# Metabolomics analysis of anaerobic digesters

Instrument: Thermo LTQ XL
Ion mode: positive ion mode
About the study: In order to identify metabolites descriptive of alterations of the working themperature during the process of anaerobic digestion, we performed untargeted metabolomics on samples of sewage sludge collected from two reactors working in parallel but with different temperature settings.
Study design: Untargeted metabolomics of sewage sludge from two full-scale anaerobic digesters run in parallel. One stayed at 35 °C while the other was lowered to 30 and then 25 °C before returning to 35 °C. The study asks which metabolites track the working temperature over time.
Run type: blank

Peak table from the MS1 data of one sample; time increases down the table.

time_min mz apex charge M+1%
2.32 424.363 7.0e3 - -
2.32 570.457 5.7e3 - -
2.33 286.107 1.4e4 - -
2.35 83.060 2.0e4 - -
2.35 193.143 5.8e3 - -
2.36 112.895 2.3e4 - -
2.38 104.992 1.4e4 - -
2.40 88.075 2.9e5 - -
2.41 60.044 3.7e5 - -
2.41 397.294 8.3e3 - -
2.41 165.114 7.0e3 - -
2.41 333.299 5.4e3 - -
2.43 300.201 1.1e4 - -
2.49 286.107 1.2e4 - -
2.49 244.190 1.1e4 - -
2.51 60.044 3.8e5 - -
2.51 226.180 5.2e3 - -
2.52 391.224 6.0e3 - -
2.52 210.993 5.5e3 - -
2.54 59.060 3.7e5 - -
2.54 268.103 1.4e4 - -
2.54 227.127 5.5e3 - -
2.55 74.096 4.1e4 - -
2.55 207.159 5.9e3 - -
2.57 88.075 2.8e5 1 3
2.57 105.042 1.3e4 - -
2.57 80.993 1.1e4 - -
2.58 60.044 3.6e5 - -
2.60 165.113 1.0e4 - -
2.65 164.110 2.3e5 - -
2.65 144.982 8.4e4 1 5
2.65 325.072 1.5e4 - -
2.66 389.062 8.1e3 - -
2.66 348.035 5.7e3 - -
2.68 172.152 1.0e4 - -
2.68 380.337 6.8e3 - -
2.68 275.277 5.6e3 - -
2.69 438.378 1.6e4 - -
2.69 112.050 7.2e3 - -
2.69 136.061 5.0e3 - -
